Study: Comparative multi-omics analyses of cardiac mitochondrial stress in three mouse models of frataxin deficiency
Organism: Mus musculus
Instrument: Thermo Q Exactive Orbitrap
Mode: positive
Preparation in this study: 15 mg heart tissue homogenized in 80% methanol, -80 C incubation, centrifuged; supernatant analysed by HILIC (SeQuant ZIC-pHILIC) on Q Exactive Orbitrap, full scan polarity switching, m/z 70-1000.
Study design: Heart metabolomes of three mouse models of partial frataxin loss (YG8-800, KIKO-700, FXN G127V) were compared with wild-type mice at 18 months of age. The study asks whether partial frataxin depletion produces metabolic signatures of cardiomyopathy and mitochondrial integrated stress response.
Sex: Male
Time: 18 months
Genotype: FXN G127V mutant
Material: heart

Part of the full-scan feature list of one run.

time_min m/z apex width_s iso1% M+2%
0.08 139.988 4.8e4 64 - -
0.17 114.063 5.2e4 19 - -
0.19 181.015 1.2e5 74 - -
0.70 114.063 4.5e4 8 - -
0.72 129.139 2.5e4 42 - -
0.74 114.062 5.2e4 8 - -
0.78 183.149 2.3e4 54 - -
0.85 114.072 3.3e4 17 - -
0.94 233.971 2.5e4 101 - -
0.98 122.547 2.6e4 8 - -
1.09 114.062 4.8e4 9 - -
1.14 114.062 4.0e4 24 - -
1.47 120.966 2.4e4 68 - -
1.60 139.018 2.5e4 78 - -
1.63 114.063 4.2e4 20 - -
1.69 268.999 1.9e5 9 - -
1.69 186.996 1.9e5 9 - -
1.69 393.298 6.6e4 48 - -
1.69 351.002 5.7e4 9 - -
1.69 152.022 5.4e4 7 - -
1.69 114.062 4.4e4 42 - -
1.69 202.969 2.7e4 82 - -
1.78 708.513 1.1e5 7 48 -
1.78 721.507 7.4e4 5 - -
1.78 337.274 3.9e4 8 - -
1.78 884.545 2.9e4 5 - -
1.80 680.481 1.4e5 8 50 -
1.80 663.454 1.1e5 8 60 -
1.80 906.673 1.1e5 8 49 -
1.80 766.560 4.8e4 7 - -
1.80 638.337 3.7e4 5 - -
1.80 964.715 3.4e4 6 - -
1.80 385.274 3.0e4 5 - -
1.80 72.702 3.0e4 6 - -
1.80 776.232 2.8e4 10 - -
1.83 848.631 1.8e5 9 50 13
1.83 637.305 1.3e5 10 42 -
1.83 536.166 9.6e4 10 49 26
1.83 554.176 9.6e4 13 44 30
1.83 610.185 8.6e4 12 55 36
